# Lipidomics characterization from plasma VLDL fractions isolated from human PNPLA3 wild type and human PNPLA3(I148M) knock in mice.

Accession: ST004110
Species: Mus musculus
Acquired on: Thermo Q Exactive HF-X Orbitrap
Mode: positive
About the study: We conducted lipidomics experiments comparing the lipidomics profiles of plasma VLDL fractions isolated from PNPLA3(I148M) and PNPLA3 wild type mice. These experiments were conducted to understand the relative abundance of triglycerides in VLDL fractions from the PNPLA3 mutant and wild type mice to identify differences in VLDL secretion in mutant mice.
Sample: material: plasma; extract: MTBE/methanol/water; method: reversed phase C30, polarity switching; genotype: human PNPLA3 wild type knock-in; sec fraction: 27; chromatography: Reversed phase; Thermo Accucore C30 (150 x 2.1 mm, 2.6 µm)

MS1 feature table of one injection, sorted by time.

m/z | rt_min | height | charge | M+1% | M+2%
207.1239 | 13.00 | 2.2e5 | - | - | -
819.5597 | 13.00 | 1.8e5 | - | - | -
259.1399 | 13.00 | 1.8e5 | - | - | -
704.6347 | 13.01 | 9.5e5 | 1 | 30 | -
846.6005 | 13.01 | 7.5e5 | 1 | 52 | -
217.1046 | 13.01 | 6.5e5 | - | - | -
337.1044 | 13.01 | 6.1e5 | - | - | -
250.1777 | 13.01 | 4.2e5 | - | - | -
215.1255 | 13.01 | 4.1e5 | - | - | -
688.6395 | 13.01 | 4.1e5 | - | - | -
786.6809 | 13.01 | 3.6e5 | - | - | -
792.5464 | 13.01 | 3.4e5 | - | - | -
483.4089 | 13.01 | 3.4e5 | - | - | -
721.5075 | 13.01 | 3.3e5 | - | - | -
842.5667 | 13.01 | 3.0e5 | - | - | -
251.1858 | 13.01 | 2.8e5 | - | - | -
376.3186 | 13.01 | 2.7e5 | - | - | -
709.5158 | 13.01 | 2.6e5 | - | - | -
477.4780 | 13.01 | 2.5e5 | - | - | -
241.2022 | 13.01 | 2.4e5 | - | - | -
261.1316 | 13.01 | 2.3e5 | - | - | -
304.2492 | 13.01 | 2.3e5 | - | - | -
770.6912 | 13.01 | 2.3e5 | - | - | -
255.1815 | 13.01 | 2.2e5 | - | - | -
413.2662 | 13.01 | 2.2e5 | - | - | -
213.1961 | 13.01 | 2.2e5 | - | - | -
224.1757 | 13.01 | 2.1e5 | - | - | -
814.7164 | 13.01 | 2.0e5 | - | - | -
226.1912 | 13.01 | 2.0e5 | - | - | -
277.1406 | 13.01 | 1.9e5 | - | - | -
204.1173 | 13.01 | 1.8e5 | - | - | -
229.1661 | 13.01 | 1.8e5 | - | - | -
343.1727 | 13.03 | 8.6e5 | - | - | -
679.5760 | 13.03 | 5.9e5 | 1 | 49 | -
303.1175 | 13.03 | 4.9e5 | - | - | -
284.2946 | 13.03 | 4.7e5 | - | - | -
667.6131 | 13.03 | 4.4e5 | 1 | 56 | -
209.1395 | 13.03 | 4.0e5 | - | - | -
736.5074 | 13.03 | 3.3e5 | - | - | -
505.5091 | 13.03 | 3.1e5 | - | - | -
212.1493 | 13.03 | 2.7e5 | - | - | -
267.1814 | 13.03 | 2.6e5 | - | - | -
253.1275 | 13.03 | 2.4e5 | - | - | -
276.1190 | 13.03 | 2.4e5 | - | - | -
233.0786 | 13.03 | 2.4e5 | - | - | -
271.2265 | 13.03 | 2.2e5 | - | - | -
725.6880 | 13.03 | 2.2e5 | - | - | -
285.1669 | 13.03 | 2.2e5 | - | - | -
350.2665 | 13.03 | 2.2e5 | - | - | -
751.6338 | 13.03 | 2.1e5 | - | - | -
276.1067 | 13.03 | 1.9e5 | - | - | -
270.2426 | 13.03 | 1.9e5 | - | - | -
517.2564 | 13.03 | 1.8e5 | - | - | -
720.5544 | 13.05 | 1.0e6 | 1 | 44 | -
717.5892 | 13.05 | 7.9e5 | 1 | 50 | -
371.2768 | 13.05 | 3.3e5 | - | - | -
205.1295 | 13.05 | 3.1e5 | - | - | -
336.3106 | 13.05 | 2.5e5 | - | - | -
255.0854 | 13.05 | 2.2e5 | - | - | -
688.5193 | 13.05 | 2.1e5 | - | - | -
214.1297 | 13.05 | 1.8e5 | - | - | -
430.3643 | 13.05 | 1.7e5 | - | - | -
251.1115 | 13.06 | 2.9e5 | - | - | -
257.1244 | 13.06 | 2.8e5 | - | - | -
767.0805 | 13.08 | 3.1e5 | 2 | 97 | -
738.5066 | 13.09 | 2.5e5 | - | - | -
667.6623 | 13.09 | 2.4e5 | - | - | -
224.9483 | 13.11 | 4.2e5 | - | - | -
719.6494 | 13.11 | 2.5e5 | - | - | -
211.0926 | 13.11 | 1.9e5 | - | - | -
764.6029 | 13.12 | 9.1e5 | 2 | 71 | -
753.2446 | 13.12 | 3.8e5 | - | - | -
773.0888 | 13.12 | 3.8e5 | - | - | -
754.0021 | 13.12 | 3.7e5 | - | - | -
243.1091 | 13.12 | 2.7e5 | - | - | -
751.5996 | 13.13 | 9.4e5 | - | - | -
843.5814 | 13.13 | 4.4e5 | - | - | -
703.6572 | 13.13 | 3.1e5 | - | - | -
396.2832 | 13.13 | 2.7e5 | - | - | -
716.5555 | 13.13 | 2.7e5 | - | - | -
359.1673 | 13.13 | 2.1e5 | - | - | -
797.6509 | 13.15 | 5.4e5 | - | - | -
226.1492 | 13.15 | 4.5e5 | - | - | -
226.1427 | 13.15 | 4.4e5 | - | - | -
226.3940 | 13.15 | 2.7e5 | - | - | -
818.5651 | 13.15 | 2.7e5 | - | - | -
317.1568 | 13.15 | 2.6e5 | - | - | -
291.1774 | 13.15 | 2.3e5 | - | - | -
339.0513 | 13.15 | 2.0e5 | - | - | -
753.7393 | 13.16 | 4.8e5 | - | - | -
753.4417 | 13.16 | 3.7e5 | - | - | -
931.5287 | 13.16 | 3.4e5 | - | - | -
925.5134 | 13.16 | 3.2e5 | - | - | -
947.6362 | 13.16 | 2.4e5 | - | - | -
384.3473 | 13.16 | 1.9e5 | - | - | -
333.1878 | 13.18 | 4.3e5 | - | - | -
753.4634 | 13.18 | 3.8e5 | - | - | -
753.7863 | 13.18 | 3.8e5 | - | - | -
319.1723 | 13.18 | 3.7e5 | - | - | -
659.5133 | 13.18 | 3.7e5 | - | - | -
765.6068 | 13.18 | 3.4e5 | - | - | -
684.6126 | 13.18 | 2.7e5 | - | - | -
229.1991 | 13.18 | 2.7e5 | - | - | -
226.3997 | 13.18 | 2.6e5 | - | - | -
301.4880 | 13.18 | 2.2e5 | - | - | -
259.1400 | 13.19 | 2.1e5 | - | - | -
245.1177 | 13.19 | 1.7e5 | - | - | -
814.5723 | 13.21 | 4.2e5 | - | - | -
780.0887 | 13.21 | 3.9e5 | 2 | 127 | -
232.1122 | 13.21 | 2.8e5 | - | - | -
672.5252 | 13.21 | 2.8e5 | - | - | -
784.9960 | 13.21 | 1.9e5 | - | - | -
628.5064 | 13.21 | 1.9e5 | - | - | -
785.6771 | 13.22 | 4.6e5 | - | - | -
281.1356 | 13.22 | 3.3e5 | - | - | -
283.0802 | 13.22 | 3.0e5 | - | - | -
930.6076 | 13.22 | 2.8e5 | - | - | -
840.5888 | 13.22 | 2.3e5 | - | - | -
768.5493 | 13.22 | 2.0e5 | - | - | -
778.6070 | 13.22 | 1.8e5 | - | - | -
241.1294 | 13.22 | 1.7e5 | - | - | -
860.6185 | 13.24 | 2.2e5 | - | - | -
279.1064 | 13.24 | 2.1e5 | - | - | -
805.5570 | 13.24 | 2.0e5 | - | - | -
790.6870 | 13.25 | 9.7e5 | 1 | 28 | -
380.3371 | 13.25 | 4.6e5 | - | - | -
395.3523 | 13.25 | 3.3e5 | - | - | -
733.5073 | 13.25 | 2.0e5 | - | - | -
339.3452 | 13.25 | 1.8e5 | - | - | -
770.5101 | 13.26 | 5.7e5 | 1 | 41 | -
837.5931 | 13.26 | 3.5e5 | 1 | 64 | -
761.6876 | 13.26 | 3.3e5 | 1 | 76 | -
713.6562 | 13.26 | 2.7e5 | - | - | -
409.2548 | 13.26 | 1.9e5 | - | - | -
248.1353 | 13.26 | 1.9e5 | - | - | -
795.6045 | 13.26 | 1.7e5 | - | - | -
793.5517 | 13.26 | 1.7e5 | - | - | -
685.4363 | 13.28 | 8.7e5 | 1 | 63 | -
256.1755 | 13.28 | 2.6e5 | - | - | -
281.1221 | 13.28 | 2.1e5 | - | - | -
244.1405 | 13.28 | 1.9e5 | - | - | -
679.6352 | 13.28 | 1.7e5 | - | - | -
726.4634 | 13.30 | 3.1e5 | - | - | -
788.5570 | 13.30 | 3.0e5 | 1 | 55 | -
251.1115 | 13.31 | 3.1e5 | - | - | -
230.2479 | 13.31 | 2.3e5 | - | - | -
745.6939 | 13.31 | 2.1e5 | - | - | -
708.4938 | 13.31 | 1.9e5 | - | - | -
729.6617 | 13.32 | 9.2e5 | 1 | 42 | -
778.5392 | 13.32 | 3.6e5 | - | - | -
474.3904 | 13.32 | 3.3e5 | - | - | -
885.5486 | 13.32 | 3.1e5 | 1 | 66 | -
522.5080 | 13.32 | 3.0e5 | - | - | -
735.6378 | 13.32 | 2.8e5 | - | - | -
374.3030 | 13.32 | 2.4e5 | - | - | -
603.5348 | 13.34 | 1.0e6 | 1 | 45 | -
863.5646 | 13.34 | 6.6e5 | 1 | 40 | -
770.6892 | 13.34 | 2.8e5 | - | - | -
223.0700 | 13.34 | 2.7e5 | - | - | -
253.1274 | 13.34 | 2.7e5 | - | - | -
254.1245 | 13.34 | 2.4e5 | - | - | -
517.2566 | 13.34 | 2.4e5 | - | - | -
859.7615 | 13.34 | 2.4e5 | - | - | -
354.3366 | 13.34 | 2.3e5 | - | - | -
665.6005 | 13.34 | 1.8e5 | - | - | -
794.5645 | 13.34 | 1.8e5 | - | - | -
242.0347 | 13.34 | 1.7e5 | - | - | -
786.6821 | 13.35 | 3.7e5 | 1 | 51 | -
210.1795 | 13.35 | 1.8e5 | - | - | -
759.6728 | 13.37 | 4.2e5 | - | - | -
692.5594 | 13.37 | 2.0e5 | - | - | -
1074.3098 | 13.37 | 1.8e5 | - | - | -
682.5415 | 13.38 | 4.9e5 | 1 | 60 | -
743.6773 | 13.38 | 3.1e5 | - | - | -
814.7154 | 13.38 | 2.6e5 | - | - | -
323.1455 | 13.38 | 1.8e5 | - | - | -
521.5045 | 13.40 | 6.8e5 | - | - | -
365.1359 | 13.40 | 5.2e5 | - | - | -
251.1501 | 13.40 | 2.8e5 | - | - | -
269.1721 | 13.40 | 2.1e5 | - | - | -
204.0980 | 13.41 | 5.9e5 | - | - | -
818.5669 | 13.41 | 3.9e5 | 1 | 48 | -
722.5901 | 13.41 | 3.1e5 | - | - | -
235.1551 | 13.41 | 2.7e5 | - | - | -
392.3134 | 13.41 | 2.5e5 | - | - | -
214.1299 | 13.41 | 2.1e5 | - | - | -
338.1080 | 13.41 | 1.9e5 | - | - | -
740.5780 | 13.41 | 1.9e5 | - | - | -
430.3640 | 13.41 | 1.9e5 | - | - | -
453.3254 | 13.41 | 1.8e5 | - | - | -
790.5856 | 13.41 | 1.7e5 | - | - | -
709.6133 | 13.43 | 6.8e5 | - | - | -
726.6118 | 13.43 | 2.2e5 | - | - | -
229.1547 | 13.43 | 2.2e5 | - | - | -
237.1341 | 13.43 | 1.8e5 | - | - | -
209.1397 | 13.44 | 4.5e5 | - | - | -
705.5909 | 13.44 | 2.9e5 | - | - | -
255.1815 | 13.44 | 2.2e5 | - | - | -
267.2179 | 13.44 | 2.1e5 | - | - | -
823.6053 | 13.46 | 7.0e5 | 1 | 38 | -
